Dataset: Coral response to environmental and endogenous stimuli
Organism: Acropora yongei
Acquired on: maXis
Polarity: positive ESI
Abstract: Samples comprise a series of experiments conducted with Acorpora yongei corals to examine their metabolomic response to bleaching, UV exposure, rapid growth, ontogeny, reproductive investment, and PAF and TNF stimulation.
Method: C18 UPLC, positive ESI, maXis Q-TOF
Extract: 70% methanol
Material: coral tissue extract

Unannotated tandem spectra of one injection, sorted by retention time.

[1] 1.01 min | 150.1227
91.066 12; 93.068 11;
106.066 9; 117.930 7;
120.082 16; 121.085 12;
128.964 7; 132.083 9;
134.096 35; 134.935 9;
135.104 100; 136.108 13;
136.132 4; 136.974 10;
137.144 5; 137.182 4;
144.046 5; 150.126 20

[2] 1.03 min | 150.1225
52.983 14; 90.901 8;
92.068 12; 94.063 10;
105.059 10; 105.995 12;
106.063 13; 107.074 22;
107.094 11; 117.070 10;
120.082 40; 122.108 12;
133.089 9; 134.098 47;
134.995 11; 135.105 100;
136.106 38; 150.126 20

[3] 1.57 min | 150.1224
106.066 12; 108.080 13;
116.928 11; 118.067 14;
120.080 21; 122.020 10;
133.972 11; 134.098 48;
135.105 100; 135.129 15;
135.879 6; 136.107 37

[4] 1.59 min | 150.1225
95.083 5; 103.054 8;
104.010 8; 105.064 9;
107.071 10; 118.062 9;
119.079 12; 120.083 9;
122.094 7; 132.079 11;
134.097 55; 135.105 100;
135.143 11; 136.108 27;
136.126 8; 138.837 10;
148.111 10; 150.125 16

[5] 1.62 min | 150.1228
104.012 10; 107.071 7;
108.076 10; 116.934 9;
118.069 10; 120.083 14;
122.024 7; 134.099 41;
134.942 8; 135.104 100;
136.103 8; 136.935 5;
147.033 4

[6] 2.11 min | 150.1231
95.073 13; 103.054 9;
105.060 11; 107.071 13;
110.971 10; 115.054 12;
116.934 9; 120.081 16;
121.085 9; 122.017 11;
133.089 15; 134.098 46;
134.944 9; 135.105 100;
136.106 12; 146.100 14;
150.126 20

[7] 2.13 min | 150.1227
93.073 10; 106.062 11;
107.071 12; 108.078 11;
118.069 8; 120.079 24;
134.097 53; 134.946 12;
135.106 100; 135.163 7;
136.111 24; 136.937 12;
138.952 14; 150.126 18

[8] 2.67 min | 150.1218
92.057 6; 106.066 8;
108.078 7; 112.974 7;
116.931 7; 117.063 8;
120.082 12; 120.145 8;
122.099 8; 128.984 6;
133.091 6; 134.097 46;
135.104 100; 136.107 9;
137.109 7; 139.008 7;
145.985 9; 148.114 10

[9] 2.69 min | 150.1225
90.975 8; 93.073 10;
97.996 4; 98.980 7;
106.062 6; 107.072 12;
108.080 7; 108.903 4;
119.074 8; 120.080 25;
124.972 11; 134.096 61;
135.104 100; 136.109 19;
148.121 11

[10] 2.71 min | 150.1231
80.963 7; 94.063 5;
116.938 6; 120.082 32;
121.095 10; 132.079 6;
132.958 6; 134.096 72;
134.884 6; 134.939 6;
135.105 100; 136.108 25;
137.137 3

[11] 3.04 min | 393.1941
139.008 76; 149.027 100;
154.904 60; 155.983 82;
190.002 57; 214.944 79;
220.908 64; 224.054 51;
313.125 82; 315.008 81;
320.906 67; 325.148 58;
328.159 66; 330.883 52;
331.089 61; 331.861 70;
334.921 100; 379.970 90

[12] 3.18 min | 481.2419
155.027 70; 190.999 59;
219.104 78; 230.931 59;
233.037 62; 241.056 100;
250.024 77; 270.066 71;
276.921 78; 279.830 85;
285.864 74; 285.999 64;
296.867 71; 326.229 67;
328.977 87; 360.239 64;
384.877 72; 430.966 64

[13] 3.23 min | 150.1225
92.907 5; 104.047 7;
106.068 6; 107.075 7;
108.082 6; 115.108 6;
117.065 5; 118.070 6;
119.072 7; 120.081 36;
121.076 5; 128.989 3;
132.081 5; 134.098 51;
135.105 100; 136.111 15

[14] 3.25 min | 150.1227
49.926 5; 93.070 5;
103.050 4; 106.064 5;
106.968 9; 107.087 6;
116.932 7; 120.082 19;
121.083 7; 122.092 6;
133.078 6; 134.071 5;
134.097 35; 134.949 7;
135.105 100; 136.106 12

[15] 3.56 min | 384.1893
110.030 48; 181.046 51;
192.078 60; 195.019 65;
210.079 65; 231.137 51;
269.853 52; 279.095 48;
287.914 62; 293.135 54;
296.117 53; 313.202 54;
317.847 47; 320.122 57;
321.898 55; 323.152 100;
327.888 60; 382.194 91

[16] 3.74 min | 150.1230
88.967 4; 91.057 5;
103.053 4; 104.047 5;
105.036 5; 105.060 5;
106.068 6; 107.077 3;
115.054 4; 119.075 5;
120.081 22; 121.000 4;
121.089 8; 134.098 26;
134.854 5; 135.104 100;
136.107 15; 137.110 5

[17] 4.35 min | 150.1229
73.979 4; 90.903 4;
91.055 4; 101.938 5;
103.054 4; 104.014 5;
105.058 4; 106.070 6;
107.075 7; 117.065 4;
119.066 4; 120.081 18;
123.027 5; 129.133 5;
134.097 64; 135.105 100;
135.947 4; 136.108 24

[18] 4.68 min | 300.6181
107.086 28; 149.048 28;
159.120 30; 169.018 30;
212.929 33; 213.127 30;
216.104 33; 218.095 30;
221.107 45; 224.123 30;
226.121 43; 229.036 30;
230.136 33; 232.989 40;
242.108 28; 244.135 100;
252.115 47; 253.128 32

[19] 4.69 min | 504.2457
171.120 71; 222.089 100;
231.173 61; 236.098 62;
251.029 76; 251.121 77;
260.080 75; 339.140 70;
396.045 66; 419.236 85;
444.175 60; 455.181 60;
460.274 58; 462.745 70;
486.248 98; 488.302 90;
489.241 62; 495.255 58

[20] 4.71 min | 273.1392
91.048 53; 149.902 52;
157.106 52; 161.037 49;
161.138 59; 175.084 52;
184.012 51; 197.114 55;
206.108 49; 207.117 49;
219.113 64; 222.134 48;
226.222 57; 244.135 100;
246.128 53; 253.146 48;
255.132 48; 271.159 53

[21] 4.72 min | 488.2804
185.082 74; 247.135 89;
265.101 70; 267.124 72;
279.155 76; 282.865 95;
293.172 79; 301.145 82;
310.864 67; 323.117 72;
330.112 75; 331.904 100;
381.893 93; 399.216 74;
433.230 67; 437.057 71;
470.273 68; 486.244 70

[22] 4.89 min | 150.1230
92.059 4; 93.070 6;
104.047 3; 105.056 4;
106.068 6; 107.085 4;
109.086 4; 117.054 3;
120.082 27; 121.086 4;
122.098 4; 134.097 58;
135.105 100; 136.107 15

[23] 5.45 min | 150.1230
92.051 3; 106.066 3;
107.072 5; 118.069 3;
120.082 17; 121.084 6;
134.097 35; 135.105 100;
136.108 15

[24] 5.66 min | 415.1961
91.053 10; 103.056 6;
107.085 12; 107.971 6;
111.044 6; 119.087 100;
120.089 12; 123.079 6;
125.061 7; 135.082 21;
161.135 7; 163.117 6;
181.121 8; 189.103 7;
242.920 7; 279.191 6;
285.071 6; 398.759 7

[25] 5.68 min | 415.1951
101.058 14; 101.951 14;
103.057 13; 115.054 16;
119.085 100; 120.092 16;
135.081 32; 136.083 13;
150.133 16; 153.057 13;
213.133 15; 238.953 19;
246.944 18; 249.122 14;
297.887 16; 300.082 18;
305.286 16; 348.870 18

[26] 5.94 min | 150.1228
104.049 4; 106.065 4;
120.081 17; 122.100 4;
134.098 63; 135.105 100;
136.107 15

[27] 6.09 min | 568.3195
100.050 17; 104.109 30;
125.026 15; 143.085 15;
177.086 14; 184.073 100;
184.123 15; 185.077 14;
192.951 16; 195.058 18;
252.147 15; 258.120 17;
280.037 16; 300.914 14;
311.145 16; 454.829 18;
494.277 15; 565.338 23

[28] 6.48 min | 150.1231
106.065 3; 107.073 3;
120.081 24; 121.086 3;
134.097 43; 135.105 100;
136.107 11

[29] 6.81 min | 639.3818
131.077 96; 151.148 75;
194.092 68; 209.079 68;
262.932 100; 263.093 81;
271.330 79; 307.149 74;
327.139 73; 347.092 75;
363.206 81; 368.219 78;
391.268 100; 425.190 79;
441.391 73; 479.178 89;
558.758 88; 577.323 74

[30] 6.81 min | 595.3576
238.972 100; 275.156 60;
291.240 76; 292.239 49;
294.248 49; 301.877 54;
309.168 68; 349.219 80;
353.147 73; 362.877 48;
394.835 68; 396.906 67;
414.838 50; 433.263 61;
457.154 70; 501.854 51;
505.771 74; 511.022 49

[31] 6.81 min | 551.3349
114.963 69; 143.069 79;
153.057 88; 162.936 100;
221.124 67; 262.920 88;
263.167 78; 281.110 93;
290.144 96; 290.948 84;
291.175 72; 341.174 88;
349.197 90; 426.857 79;
429.365 69; 454.655 75;
549.316 69; 549.366 76

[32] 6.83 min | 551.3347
236.128 85; 270.317 72;
277.180 67; 283.122 70;
295.138 76; 335.186 72;
337.259 94; 363.308 73;
405.812 91; 408.225 100;
410.472 72; 421.255 91;
435.897 78; 439.185 70;
451.495 73; 471.313 88;
473.202 81; 549.300 90

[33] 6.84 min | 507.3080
149.135 88; 155.070 95;
220.935 97; 236.924 89;
256.135 100; 288.920 89;
289.107 80; 295.152 77;
315.075 88; 351.074 74;
390.245 95; 407.249 80;
428.878 72; 433.208 83;
443.345 75; 505.292 83;
505.358 98; 505.480 72

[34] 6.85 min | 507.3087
123.117 60; 179.067 54;
180.110 56; 196.966 56;
206.949 54; 245.077 56;
357.844 56; 371.161 60;
377.247 60; 382.849 71;
411.222 62; 421.206 100;
443.274 61; 447.271 57;
469.331 62; 478.842 67;
505.328 96; 505.775 67

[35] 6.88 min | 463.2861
131.070 85; 141.050 89;
142.059 80; 143.000 82;
181.046 100; 196.104 91;
287.138 76; 320.193 83;
323.234 86; 329.266 83;
331.230 74; 337.161 86;
373.238 97; 403.282 95;
405.282 76; 405.304 79;
420.185 77; 426.692 77

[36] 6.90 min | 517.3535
104.113 95; 175.108 77;
193.086 72; 247.914 94;
277.183 69; 284.997 69;
291.171 83; 305.167 98;
324.896 80; 328.176 69;
339.143 88; 350.853 69;
377.224 77; 378.826 100;
406.790 77; 417.184 68;
493.312 97; 515.615 86

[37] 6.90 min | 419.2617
129.095 83; 175.113 77;
195.105 76; 229.032 68;
231.136 73; 231.924 98;
235.166 86; 240.194 74;
275.050 100; 291.192 85;
293.134 70; 303.156 76;
319.100 85; 334.206 77;
335.186 76; 362.285 76;
369.143 77; 379.178 67

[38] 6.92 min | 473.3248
137.096 82; 165.085 86;
181.105 82; 200.068 79;
205.053 72; 208.070 79;
221.115 85; 235.136 80;
237.154 87; 240.130 61;
254.056 83; 258.891 86;
344.848 70; 361.241 75;
367.219 68; 415.282 100;
415.796 75; 425.198 82

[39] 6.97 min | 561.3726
135.975 81; 160.963 57;
220.933 56; 239.129 52;
279.767 66; 288.919 100;
293.170 53; 316.918 52;
331.259 52; 332.198 48;
334.181 57; 347.191 56;
365.135 57; 431.785 51;
445.287 52; 478.833 51;
491.312 52; 559.355 49

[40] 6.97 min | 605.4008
153.088 100; 164.079 62;
200.947 66; 262.938 93;
265.098 84; 278.915 66;
279.188 64; 301.214 74;
309.122 86; 319.179 73;
331.255 62; 401.358 70;
407.245 66; 416.299 66;
447.263 66; 449.142 74;
519.346 70; 603.328 64

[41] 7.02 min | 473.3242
133.977 68; 153.091 89;
168.059 74; 179.062 70;
200.067 67; 225.074 73;
235.135 88; 272.912 80;
293.185 100; 304.952 62;
331.208 79; 332.887 76;
363.282 73; 417.291 64;
428.219 64; 447.309 61;
468.564 62; 471.316 64

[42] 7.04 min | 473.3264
123.046 83; 249.176 61;
264.318 68; 283.179 65;
292.920 100; 293.220 64;
327.186 53; 361.169 63;
364.862 63; 369.147 63;
387.181 56; 393.211 73;
407.092 55; 413.231 53;
413.263 50; 415.244 50;
417.306 83; 457.307 68

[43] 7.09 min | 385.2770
109.107 100; 133.103 84;
177.091 83; 181.084 72;
203.985 76; 233.025 74;
259.057 76; 271.074 74;
281.227 81; 287.114 93;
299.117 81; 315.160 84;
324.323 79; 325.166 95;
329.172 100; 347.184 74;
383.134 76; 383.232 79

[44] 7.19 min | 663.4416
107.967 60; 183.060 53;
247.091 54; 300.872 58;
335.182 67; 353.165 63;
361.274 100; 362.289 51;
365.246 51; 375.082 50;
387.976 84; 415.828 50;
430.830 61; 445.237 54;
447.274 55; 479.810 57;
480.839 57; 509.142 76

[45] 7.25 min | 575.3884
106.949 82; 158.967 100;
199.171 73; 241.124 95;
279.084 73; 281.133 90;
323.839 74; 335.179 74;
370.881 81; 375.248 79;
377.135 79; 389.259 74;
392.854 92; 505.306 76;
530.256 76; 537.272 79;
573.409 82; 573.846 74

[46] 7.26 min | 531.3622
205.158 76; 213.112 61;
237.120 100; 277.103 62;
278.922 93; 297.155 56;
299.169 62; 325.101 54;
332.198 53; 344.844 62;
368.845 71; 383.220 54;
386.167 62; 394.823 50;
406.811 86; 433.291 67;
529.386 56; 529.431 54

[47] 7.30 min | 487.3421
107.085 72; 123.040 65;
149.130 63; 156.954 74;
182.132 97; 218.886 74;
231.136 63; 236.930 78;
277.179 100; 305.000 75;
308.976 75; 368.822 98;
381.321 77; 389.250 89;
419.190 86; 432.335 68;
445.287 71; 485.252 69

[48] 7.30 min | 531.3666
107.967 87; 123.042 100;
133.979 65; 163.073 55;
223.096 78; 254.021 65;
276.855 58; 291.165 63;
295.155 77; 350.950 53;
353.161 71; 361.202 55;
368.864 64; 417.294 59;
455.266 53; 461.243 73;
471.299 69; 529.353 81

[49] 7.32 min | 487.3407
143.030 85; 150.128 66;
240.920 100; 245.055 71;
247.153 55; 255.113 62;
291.144 51; 313.149 71;
316.139 63; 350.823 70;
367.203 71; 373.230 55;
373.311 62; 401.330 59;
425.234 64; 427.297 67;
467.315 61; 485.340 59

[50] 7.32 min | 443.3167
140.970 51; 149.128 66;
155.109 67; 156.065 54;
158.972 66; 183.100 64;
201.054 62; 220.928 71;
236.171 57; 243.161 52;
281.170 49; 285.895 59;
310.864 55; 329.100 100;
344.848 61; 369.158 54;
417.192 60; 440.303 51

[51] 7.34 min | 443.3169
123.077 91; 136.923 78;
139.092 86; 155.064 84;
158.970 91; 182.092 73;
217.052 80; 220.934 75;
238.962 88; 253.143 73;
288.887 78; 313.106 100;
322.008 72; 331.139 78;
377.115 78; 381.254 88;
405.262 77; 441.247 77

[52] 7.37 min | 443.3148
164.921 55; 183.062 49;
195.096 70; 212.035 45;
242.863 53; 250.909 88;
260.882 82; 289.052 55;
316.829 45; 324.107 49;
329.251 53; 349.177 59;
354.868 51; 368.114 55;
372.200 47; 389.316 100;
405.293 70; 441.222 67

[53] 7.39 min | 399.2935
97.065 89; 145.104 77;
154.094 97; 188.110 69;
189.015 83; 193.083 73;
197.108 69; 206.917 70;
218.950 67; 223.075 81;
223.098 83; 248.914 67;
284.140 97; 287.120 67;
316.152 87; 336.228 87;
341.202 100; 390.940 64

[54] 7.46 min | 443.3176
95.091 100; 139.006 87;
158.967 84; 183.068 72;
220.940 64; 221.941 79;
224.898 78; 258.897 100;
259.054 78; 303.158 73;
312.871 58; 313.133 93;
323.109 67; 331.219 79;
373.261 64; 385.205 55;
389.294 54; 401.350 70

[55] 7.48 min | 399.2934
101.096 46; 111.040 58;
127.075 52; 129.057 63;
166.089 57; 169.160 69;
171.003 58; 189.018 100;
197.114 56; 232.085 55;
235.169 46; 239.086 49;
280.873 48; 284.866 65;
287.123 96; 324.158 47;
337.160 48; 378.989 47

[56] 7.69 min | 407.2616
105.034 25; 107.962 27;
109.103 28; 165.090 23;
169.044 28; 219.151 32;
224.910 22; 243.131 24;
270.917 26; 281.171 49;
295.151 100; 296.156 57;
333.276 33; 349.193 27;
350.272 25; 352.186 24;
360.900 33; 361.884 30

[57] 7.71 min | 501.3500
97.067 80; 158.966 91;
226.956 77; 264.933 56;
278.955 89; 280.893 76;
349.167 95; 350.254 100;
353.161 64; 353.266 79;
383.208 59; 391.319 58;
392.848 65; 435.261 71;
440.212 71; 454.735 91;
457.226 94; 486.239 77

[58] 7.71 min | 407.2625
110.107 17; 121.103 22;
123.042 24; 127.110 17;
149.026 20; 149.135 20;
169.046 17; 249.122 17;
250.991 17; 281.173 80;
282.180 31; 295.153 100;
296.157 37; 297.151 22;
299.875 16; 350.213 20;
367.169 20; 391.260 17

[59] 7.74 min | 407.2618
107.969 47; 111.047 37;
111.120 41; 121.103 46;
135.004 41; 149.057 42;
150.102 45; 184.909 41;
187.159 62; 247.188 43;
275.235 38; 281.153 38;
281.176 66; 295.147 100;
296.161 35; 333.138 36;
363.225 41; 405.251 39

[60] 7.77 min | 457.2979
129.990 61; 149.051 82;
173.013 56; 180.075 100;
193.092 71; 225.077 61;
233.910 55; 250.932 52;
266.139 82; 294.930 63;
313.139 46; 314.209 68;
331.210 83; 352.840 76;
412.313 52; 455.224 57;
455.278 45; 455.302 54

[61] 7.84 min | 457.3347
107.969 88; 124.044 69;
125.023 81; 203.100 100;
224.910 100; 232.931 88;
235.090 71; 253.105 78;
285.081 97; 299.186 90;
305.891 84; 319.112 76;
347.062 98; 369.251 53;
373.231 64; 401.315 78;
409.892 62; 455.228 79

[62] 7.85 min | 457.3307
115.114 60; 135.006 85;
175.121 65; 180.075 100;
184.071 66; 190.059 65;
195.030 59; 198.915 72;
274.997 88; 313.209 60;
345.174 79; 355.173 57;
372.178 93; 372.236 71;
387.185 63; 417.266 65;
442.805 65; 455.249 84

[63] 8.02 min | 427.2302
98.980 17; 121.061 19;
127.116 20; 167.060 20;
171.003 15; 197.081 19;
200.921 15; 220.931 12;
255.129 12; 283.172 15;
295.146 16; 301.139 23;
317.138 19; 324.330 13;
333.192 15; 351.838 15;
367.196 16; 425.285 100

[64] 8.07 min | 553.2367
151.076 87; 163.079 73;
165.052 95; 192.926 68;
193.084 84; 236.098 86;
249.116 84; 251.130 71;
302.874 69; 347.292 65;
360.847 84; 427.281 76;
517.375 87; 521.285 71;
535.373 100; 550.383 76;
551.266 76; 551.342 66

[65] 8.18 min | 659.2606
107.965 78; 139.004 73;
158.965 87; 252.903 75;
301.162 71; 318.863 71;
327.907 93; 358.866 73;
401.208 65; 409.900 85;
413.284 69; 427.347 69;
428.875 67; 450.253 91;
458.705 96; 577.361 62;
593.822 82; 641.205 100

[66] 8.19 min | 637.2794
133.106 15; 189.158 14;
226.955 39; 339.151 17;
359.205 14; 366.876 13;
368.934 13; 393.092 56;
394.068 17; 416.925 14;
425.186 15; 464.837 14;
525.180 44; 526.188 24;
569.379 12; 581.240 100;
582.240 45; 583.247 17

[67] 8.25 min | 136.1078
91.063 17; 106.067 30;
107.067 10; 107.085 5;
108.078 12; 115.057 8;
116.973 14; 119.927 12;
120.081 91; 120.958 8;
121.089 100; 122.083 14;
122.994 6; 134.097 18

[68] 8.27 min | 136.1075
97.053 16; 106.062 28;
107.075 40; 120.081 60;
121.089 100; 122.094 31;
132.081 13; 134.095 22;
136.111 31

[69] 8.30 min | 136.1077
79.973 5; 94.065 14;
95.066 13; 105.060 18;
106.066 62; 107.073 14;
118.062 13; 120.084 50;
121.089 100; 122.037 5;
122.090 16; 123.062 11;
134.098 41; 136.111 36

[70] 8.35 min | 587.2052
129.086 59; 158.962 68;
226.956 63; 262.928 55;
319.229 69; 326.894 92;
341.265 63; 369.208 76;
385.279 64; 404.818 81;
484.214 73; 484.963 77;
499.200 60; 511.201 73;
543.252 100; 544.237 55;
572.460 59; 585.367 63

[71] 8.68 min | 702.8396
210.887 18; 226.953 100;
270.982 23; 295.128 24;
304.907 17; 345.281 15;
362.920 20; 378.331 16;
398.874 18; 400.199 15;
433.942 16; 440.150 18;
487.403 14; 515.801 22;
585.769 16; 603.369 16;
672.917 16; 689.952 15

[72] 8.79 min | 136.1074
91.921 3; 93.070 8;
94.059 8; 105.054 7;
106.064 9; 107.069 7;
108.086 8; 118.067 7;
119.065 8; 120.080 61;
121.089 100; 122.092 8;
134.096 22

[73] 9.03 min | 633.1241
158.964 17; 200.952 12;
226.953 100; 227.961 14;
318.255 14; 329.248 11;
385.217 13; 409.452 12;
411.872 11; 418.254 11;
430.898 11; 451.181 12;
475.820 16; 517.316 12;
533.349 13; 571.512 11;
573.478 11; 577.278 11

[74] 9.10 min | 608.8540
123.040 14; 132.990 21;
193.094 14; 200.953 100;
216.926 14; 225.935 13;
248.165 14; 249.152 15;
268.935 13; 270.981 16;
272.917 14; 298.935 19;
341.114 15; 415.243 13;
433.237 13; 433.303 14;
543.322 14; 605.433 16
